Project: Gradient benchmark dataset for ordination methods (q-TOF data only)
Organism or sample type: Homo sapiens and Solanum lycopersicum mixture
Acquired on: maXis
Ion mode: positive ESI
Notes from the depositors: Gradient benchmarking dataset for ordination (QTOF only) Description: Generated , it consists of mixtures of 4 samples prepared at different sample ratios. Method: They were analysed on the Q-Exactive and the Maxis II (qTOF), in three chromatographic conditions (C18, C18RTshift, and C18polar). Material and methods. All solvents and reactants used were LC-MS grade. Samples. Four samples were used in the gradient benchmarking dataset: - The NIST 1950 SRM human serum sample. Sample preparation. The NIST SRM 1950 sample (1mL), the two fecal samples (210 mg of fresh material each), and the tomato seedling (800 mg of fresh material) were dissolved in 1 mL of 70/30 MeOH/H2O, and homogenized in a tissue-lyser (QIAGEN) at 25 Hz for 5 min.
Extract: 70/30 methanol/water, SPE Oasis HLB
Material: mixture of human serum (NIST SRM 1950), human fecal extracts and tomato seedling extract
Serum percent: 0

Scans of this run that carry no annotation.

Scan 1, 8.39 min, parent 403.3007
(401.3578,57); (401.2573,84); (374.9874,49); (333.9545,49); (317.9802,53); (313.9518,63); (303.2912,56); (290.9253,52); (271.9276,57); (243.9454,72); (151.0054,49); (149.9857,55); (148.9608,53); (147.1106,50); (145.0986,48); (133.9720,88); (131.0851,58); (118.9673,100); (117.9594,75); (116.9718,94); (116.9584,60); (115.9607,85); (109.0986,72); (105.0682,89)

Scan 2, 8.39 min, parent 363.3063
(285.2606,61); (247.2442,23); (245.2276,35); (243.2109,22); (215.1818,30); (203.1806,41); (201.1635,24); (191.1806,17); (189.1635,60); (187.1494,43); (175.1490,39); (173.1319,85); (161.1329,20); (159.1170,50); (149.1311,24); (147.1161,54); (145.1009,77); (135.1149,62); (133.1012,90); (131.0850,61); (121.1003,62); (119.0852,76); (109.0991,35); (107.0850,34); (105.0694,100); (95.0873,34); (93.0698,30); (91.0535,28)

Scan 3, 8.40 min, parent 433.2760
(374.2381,7); (373.2353,47); (311.2995,7); (231.1396,6); (223.0894,6); (217.1250,9); (205.1161,6); (193.1250,7); (191.1047,17); (177.1671,6); (177.0908,16); (175.1476,8); (165.0919,8); (154.9885,7); (153.0817,6); (152.0801,26); (151.0740,100); (149.1344,9); (148.1129,7); (135.1172,15); (135.0797,6); (133.0963,8); (123.0785,8); (121.0978,7); (109.1032,6); (95.0882,14); (93.0707,11); (91.0545,6)

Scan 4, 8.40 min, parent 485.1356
(483.3382,100); (482.3723,42); (356.3241,33); (339.1735,38); (325.1388,33); (322.2821,39); (321.2751,90); (302.0555,32); (301.0588,84); (300.0661,38); (299.0595,35); (268.9850,45); (227.0311,82); (226.0587,57); (225.0438,82); (224.0655,79); (223.0619,37); (202.1140,31); (180.9680,37); (179.0116,35); (175.0811,31); (174.9855,39); (165.0945,39); (147.0751,32); (134.0575,40); (121.1005,48); (119.0879,39); (114.0955,68)

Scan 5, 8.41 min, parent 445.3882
(203.1077,14); (189.0921,4); (177.0912,7); (166.0947,12); (165.0912,100); (137.0959,6)

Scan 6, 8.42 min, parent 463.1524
(355.0729,6); (301.0602,10); (300.0620,27); (299.0620,100); (285.0092,10); (283.0323,9); (281.0534,15); (266.9970,4); (227.0388,8); (226.0430,19); (225.0435,98); (224.0650,12); (223.0640,40); (207.0315,9); (203.1063,21); (167.0544,8); (166.0979,5); (165.0907,19); (149.0460,4)

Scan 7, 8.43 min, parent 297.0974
(285.0201,11); (284.0340,10); (284.0040,7); (283.0321,100); (282.9965,7); (282.0556,8); (281.0536,22); (268.9960,13); (267.9982,17); (266.9996,69); (266.0218,13); (265.0233,12); (248.9918,18); (227.0396,10); (226.0503,10); (225.0460,42); (223.0293,10); (204.1090,8); (203.1071,56); (165.0906,22); (150.9569,12); (148.9657,15); (133.1025,9); (123.0798,11); (118.9668,14); (109.0989,9); (107.0828,6); (95.0857,9)

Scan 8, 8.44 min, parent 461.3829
(445.3636,7); (444.3611,13); (425.3408,6); (355.0720,8); (300.0617,18); (299.0627,89); (285.0131,14); (283.0306,10); (281.0515,17); (231.1403,11); (229.1234,20); (226.0448,10); (225.0428,100); (223.0639,37); (205.1232,14); (204.1107,10); (203.1065,88); (191.1064,14); (191.0691,8); (189.1268,7); (178.0991,11); (177.0892,7); (167.0556,10); (166.0954,16); (165.0910,92); (164.0841,9); (149.0950,12); (135.0804,9)

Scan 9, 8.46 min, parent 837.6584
(487.3723,6); (486.3645,29); (485.3618,100); (484.3534,9); (375.2491,14)

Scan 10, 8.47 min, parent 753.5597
(403.2784,7); (402.2704,28); (401.2669,100); (376.2534,19); (375.2509,95)

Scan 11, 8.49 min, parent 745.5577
(394.2647,22); (393.2607,100); (376.2538,25); (375.2506,100)

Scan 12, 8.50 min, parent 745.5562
(394.2651,21); (393.2615,93); (376.2551,23); (375.2516,100)

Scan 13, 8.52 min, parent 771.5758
(404.2834,13); (403.2817,52); (402.2726,8); (401.2671,28); (394.2647,18); (393.2620,100)

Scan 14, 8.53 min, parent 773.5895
(404.2850,19); (403.2832,72); (401.2655,5); (394.2639,22); (393.2618,100)

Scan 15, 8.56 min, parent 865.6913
(487.3669,5); (486.3654,28); (485.3607,100); (484.3522,20); (483.3471,9); (404.2892,8); (403.2822,22)

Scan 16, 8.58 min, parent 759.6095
(405.2993,12); (404.2857,29); (403.2841,100); (402.2694,8); (401.2641,23); (380.2834,7); (379.2827,37); (376.2513,5); (375.2521,5); (184.0723,19)

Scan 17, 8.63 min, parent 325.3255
(307.2975,11); (293.2750,6); (292.2646,100); (292.2236,7); (264.2661,17); (241.1135,9); (233.2250,7); (226.1833,6); (193.1964,6); (191.1818,6); (150.1349,7); (149.1368,12); (136.1228,7); (135.1178,39); (123.1171,10); (121.0998,38); (110.0587,13); (109.1005,52); (107.0850,27); (105.0681,6); (101.0599,7); (95.0843,48); (94.0668,6); (93.0688,31); (91.0523,10); (77.0388,6)

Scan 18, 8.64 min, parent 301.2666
(283.2351,12); (227.1815,9); (213.1713,10); (185.1350,14); (157.1020,12); (149.1351,16); (147.1176,16); (145.0954,15); (135.1173,9); (135.0808,9); (133.1013,14); (131.0837,23); (128.0562,9); (121.0994,9); (121.0645,22); (119.0851,18); (117.0685,12); (116.0584,12); (115.0520,9); (109.0656,23); (107.0843,26); (107.0513,21); (105.0704,17); (95.0863,18); (95.0480,100); (93.0705,31); (91.0538,31); (81.0677,11)

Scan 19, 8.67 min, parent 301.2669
(171.1187,8); (159.1185,6); (157.1000,7); (147.1171,5); (145.1006,15); (144.0864,5); (143.0842,8); (135.0806,6); (133.1007,6); (131.0841,17); (129.0697,12); (121.1004,10); (121.0653,6); (119.0847,14); (117.0696,9); (115.0510,5); (109.1008,7); (108.0556,6); (107.0850,9); (107.0493,30); (105.0692,22); (103.0548,6); (96.0517,5); (95.0837,16); (95.0487,100); (93.0689,10); (91.0530,16); (79.0535,5)

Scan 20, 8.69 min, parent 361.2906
(301.2545,10); (205.1604,12); (171.1141,7); (159.1148,6); (147.1152,7); (145.1015,8); (135.1149,7); (135.0794,8); (133.1012,8); (133.0656,6); (132.0898,6); (131.0849,14); (129.0684,9); (121.1006,9); (121.0643,23); (119.0843,7); (117.0685,8); (109.1002,8); (107.0861,10); (107.0493,32); (105.0677,14); (96.0519,7); (95.0853,21); (95.0489,100); (93.0692,16); (91.0529,13); (81.0311,9); (79.0525,5)

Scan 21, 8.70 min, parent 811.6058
(434.2969,25); (433.2926,100); (402.2709,9); (401.2680,21)

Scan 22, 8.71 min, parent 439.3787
(277.2146,5); (249.1829,11); (217.1948,8); (215.1809,8); (205.1950,24); (204.1838,19); (203.1797,100); (202.1697,5); (201.1631,19); (192.1841,8); (191.1791,52); (190.1684,10); (189.1647,49); (177.1625,10); (175.1482,7); (163.1487,10); (161.1351,7); (149.1331,19); (147.1173,19); (135.1165,15); (133.0988,8); (123.1176,6); (121.1008,13); (119.0860,15); (109.1006,11); (107.0859,16); (105.0696,5); (95.0837,8)

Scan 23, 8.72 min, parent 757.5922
(403.2763,4); (402.2703,31); (401.2665,100); (380.2874,4); (379.2825,14)

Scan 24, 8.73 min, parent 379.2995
(329.2055,98); (311.1910,100); (293.2183,44); (293.1775,43); (219.0991,44); (183.0125,50); (165.0966,48); (149.1288,50); (121.1026,62); (113.0592,71)

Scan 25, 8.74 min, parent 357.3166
(279.2716,19); (261.2602,12); (178.9820,5); (163.1475,8); (151.1498,5); (149.1372,9); (135.1166,37); (123.1154,17); (121.1012,23); (110.1048,5); (109.1021,61); (108.0865,6); (107.0844,22); (98.9782,5); (98.1041,5); (97.0975,19); (95.0845,100); (94.0768,6); (93.0693,23); (83.0851,13); (81.0661,21); (79.0541,10)

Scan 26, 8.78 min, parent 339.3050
(261.2587,5); (177.1639,9); (150.1331,6); (149.1344,8); (135.1186,21); (123.1158,12); (122.1107,8); (121.1032,33); (110.1008,4); (109.1006,47); (107.0848,36); (97.0646,5); (96.0881,13); (95.0852,100); (93.0692,42); (91.0513,13); (81.0697,20); (77.0375,7)

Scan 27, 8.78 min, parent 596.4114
(436.2061,15); (435.2034,38); (375.1802,19); (374.1887,14); (373.1817,33); (335.1680,28); (334.1786,28); (333.1718,73); (331.1636,15); (319.2632,30); (302.2587,28); (301.2541,100); (249.0819,14); (237.0759,21); (235.0642,20); (223.0665,15); (207.0690,16); (205.1591,18); (199.0284,14); (197.0477,14); (195.0323,16); (193.0520,17); (187.0258,14); (183.0332,15); (169.0189,16); (133.0996,14); (121.1034,14); (113.0599,47)

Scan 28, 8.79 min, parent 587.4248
(558.0182,9); (477.2489,9); (435.1997,9); (418.2390,9); (417.2309,17); (400.2308,10); (399.2234,27); (398.7609,10); (398.2585,37); (376.2249,20); (375.2209,100); (361.2041,11); (357.2116,23); (333.2104,18); (333.1743,15); (319.2642,8); (301.2526,15); (219.0171,20); (218.1266,88); (209.1210,74); (197.1226,7); (169.0170,9); (165.0930,7); (135.1164,8); (113.0592,23); (109.0988,7); (98.9762,8); (95.0840,7)

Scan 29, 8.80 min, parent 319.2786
(173.1330,4); (161.1334,5); (159.1163,4); (153.0892,4); (147.1176,5); (145.1016,11); (143.0869,5); (139.0739,5); (135.1169,4); (133.1009,5); (131.0863,10); (129.0690,4); (119.0846,8); (117.0686,5); (113.0590,100); (109.0993,4); (107.0863,5); (105.0690,9); (95.0855,8); (95.0485,41); (93.0676,10); (91.0540,11)

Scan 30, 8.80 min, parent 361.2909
(301.2518,7); (205.1571,9); (199.1505,8); (175.1095,8); (173.1330,9); (171.1160,10); (157.1014,9); (147.1176,9); (145.1022,14); (135.1156,8); (135.0789,11); (133.1013,13); (131.0843,14); (129.0688,10); (121.1002,11); (121.0616,7); (119.0854,17); (117.0701,13); (109.0998,9); (107.0854,13); (107.0490,36); (105.0696,17); (96.0519,8); (95.0851,18); (95.0480,100); (93.0689,9); (91.0531,20); (81.0701,11)

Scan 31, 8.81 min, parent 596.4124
(437.2025,15); (435.2034,37); (375.1827,15); (373.1835,36); (349.1844,14); (335.1693,36); (334.1784,26); (333.1728,73); (319.2636,17); (302.2551,26); (301.2534,100); (237.0759,18); (235.0622,22); (223.0640,17); (221.0484,16); (219.2109,15); (209.0488,16); (207.0325,14); (197.0475,18); (193.0535,14); (187.0268,27); (183.0314,19); (173.0113,16); (169.0157,24); (135.1163,14); (113.0596,53); (95.0847,14); (95.0490,17)

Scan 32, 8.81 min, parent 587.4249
(477.2587,6); (418.2351,5); (417.2334,26); (400.2259,5); (399.2237,18); (398.7619,18); (398.2597,41); (376.2244,28); (375.2221,86); (361.2058,11); (358.2159,5); (357.2072,23); (334.2081,6); (333.2104,20); (301.2491,6); (219.0181,23); (218.1250,100); (210.1298,5); (209.1191,100); (201.0074,7); (197.1201,10); (191.0243,5); (188.1151,11); (177.0065,7); (158.9961,5); (135.1161,5); (113.0588,24); (98.9751,6)

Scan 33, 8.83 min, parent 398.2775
(376.2250,17); (375.2214,69); (357.2143,30); (334.2156,13); (333.2079,47); (219.0161,11); (218.1262,11); (209.1196,19); (188.1151,11); (179.1061,9); (177.0068,17); (153.0077,12); (140.9846,11); (139.0763,8); (134.9950,13); (125.0204,17); (123.1194,9); (121.1012,10); (119.0838,18); (117.0683,10); (116.9847,20); (113.0592,100); (109.1001,8); (107.0488,10); (98.9744,36); (95.0863,17); (95.0495,31); (93.0667,8)

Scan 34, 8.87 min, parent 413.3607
(334.2039,11); (302.1791,9); (278.1384,13); (264.1244,14); (250.1078,13); (246.1145,13); (236.0921,13); (232.0983,22); (218.0807,17); (208.0577,9); (205.1199,12); (204.0659,26); (191.1063,47); (189.0936,11); (180.0263,11); (177.0929,22); (165.0923,31); (162.0579,9); (154.0500,23); (152.0797,15); (152.0337,65); (151.0751,99); (136.0384,100); (135.1152,10); (133.1005,11); (109.1013,25); (108.0434,19); (95.0858,19)

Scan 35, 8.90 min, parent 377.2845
(331.2147,70); (313.2021,28); (313.1635,45); (311.1902,51); (311.1624,29); (257.2171,33); (219.2061,55); (199.1475,28); (185.1366,52); (175.1496,45); (174.9888,35); (171.1142,29); (169.0959,38); (168.0549,32); (166.9974,36); (161.1353,41); (161.0252,31); (157.0171,37); (149.1350,28); (145.0999,30); (136.0356,83); (131.0795,28); (128.0588,31); (121.0996,84); (113.0601,100); (109.1026,35); (107.0824,40); (95.0485,53)

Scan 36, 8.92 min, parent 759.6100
(406.3017,21); (405.2984,80); (378.2705,26); (377.2670,100)

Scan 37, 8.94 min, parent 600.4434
(365.2521,19); (353.2440,20); (352.2390,39); (303.1953,44); (299.1998,20); (237.1518,19); (233.1531,27); (223.1479,21); (222.1564,20); (221.1539,100); (211.1477,25); (209.1328,26); (207.1381,19); (203.1422,49); (197.1333,31); (195.1142,21); (189.1266,24); (185.1325,25); (171.1169,33); (165.0903,69); (163.1085,22); (159.1169,27); (157.1002,35); (151.0754,27); (145.0999,33); (135.0805,22); (121.1008,23); (119.0866,22)

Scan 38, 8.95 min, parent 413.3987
(203.1424,11); (190.1321,9); (189.1277,66); (175.1130,14); (174.1063,7); (150.0996,11); (149.0955,100)

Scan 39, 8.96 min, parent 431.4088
(203.1436,5); (190.1299,5); (189.1272,38); (175.1109,10); (150.0989,13); (149.0961,100)

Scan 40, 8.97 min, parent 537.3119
(523.2724,8); (522.2556,10); (522.1877,5); (521.2498,17); (511.3062,8); (510.2953,35); (509.2906,100); (508.2457,13); (502.2826,5); (494.2640,5); (464.2533,13); (463.2467,14); (450.2717,5); (449.2244,6); (448.2296,7); (437.2682,18); (436.2556,8); (435.2500,12); (422.2521,5); (413.2389,5); (311.2913,6); (311.1898,6); (282.2858,7); (187.1272,5); (178.0471,5); (155.0088,5); (123.0837,7); (95.0843,6)

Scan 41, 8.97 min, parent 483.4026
(481.3677,100); (480.3546,27); (333.2297,15); (321.2781,20); (319.2974,16); (261.1252,17); (227.1070,16); (189.1421,15)

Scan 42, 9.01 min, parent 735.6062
(397.2243,4); (381.2884,5); (380.2858,22); (379.2812,100); (378.2708,11); (377.2667,34)

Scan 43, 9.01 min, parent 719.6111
(380.2834,9); (379.2815,34); (378.2697,7); (377.2672,40); (364.2911,22); (363.2884,100); (343.1944,4); (229.0368,5)

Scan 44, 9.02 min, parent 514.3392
(512.5098,19); (454.2874,6); (413.2913,9); (412.2863,32); (394.2754,12); (373.2536,11); (372.2534,65); (354.2462,29); (311.2973,5); (284.2672,5); (283.2617,27); (260.1262,5); (256.2663,38); (243.1197,6); (242.1196,15); (238.0721,44); (220.0600,6); (202.0466,8); (196.0594,12); (179.0502,11); (178.0499,100); (176.0710,7); (160.0382,33); (142.0242,7); (135.1179,8); (134.0585,14); (132.0441,9); (95.0837,6)

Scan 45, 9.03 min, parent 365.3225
(296.3295,14); (287.2748,9); (191.1793,8); (189.1631,8); (177.1628,7); (175.1470,13); (163.1483,9); (161.1324,20); (149.1316,16); (147.1163,37); (137.1341,6); (136.1195,7); (135.1160,45); (133.1010,40); (123.1170,20); (121.1005,99); (119.0855,35); (110.1035,9); (109.0993,53); (107.0853,55); (105.0694,55); (96.0863,7); (95.0852,100); (94.0728,9); (93.0704,77); (91.0529,37); (81.0692,20); (79.0533,12)

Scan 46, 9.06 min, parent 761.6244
(406.3011,26); (405.2980,100); (380.2859,12); (379.2819,45); (378.2711,5); (377.2668,20)

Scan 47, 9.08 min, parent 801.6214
(420.2833,27); (419.2779,100); (406.3030,11); (405.2995,53)

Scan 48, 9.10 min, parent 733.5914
(380.2845,6); (379.2819,37); (378.2704,23); (377.2670,100)

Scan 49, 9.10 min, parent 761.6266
(406.3015,27); (405.2980,100); (402.2700,7); (401.2664,6); (380.2856,6); (379.2812,28); (378.2703,19); (377.2666,90)

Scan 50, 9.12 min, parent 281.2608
(245.2232,22); (203.1801,12); (189.1629,15); (181.1577,14); (175.1478,42); (165.1284,20); (163.1471,19); (161.1324,40); (151.1109,23); (149.1334,23); (147.1176,65); (137.0949,21); (135.1167,26); (133.1007,77); (123.1172,44); (121.1012,32); (120.0875,12); (119.0852,62); (111.1163,20); (109.1006,81); (107.0852,71); (105.0691,58); (97.1002,28); (97.0627,24); (95.0847,100); (93.0679,36); (91.0541,28); (81.0681,16)

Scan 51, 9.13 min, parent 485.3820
(483.3774,12); (483.3404,16); (322.2813,26); (321.2763,100); (187.0711,7)
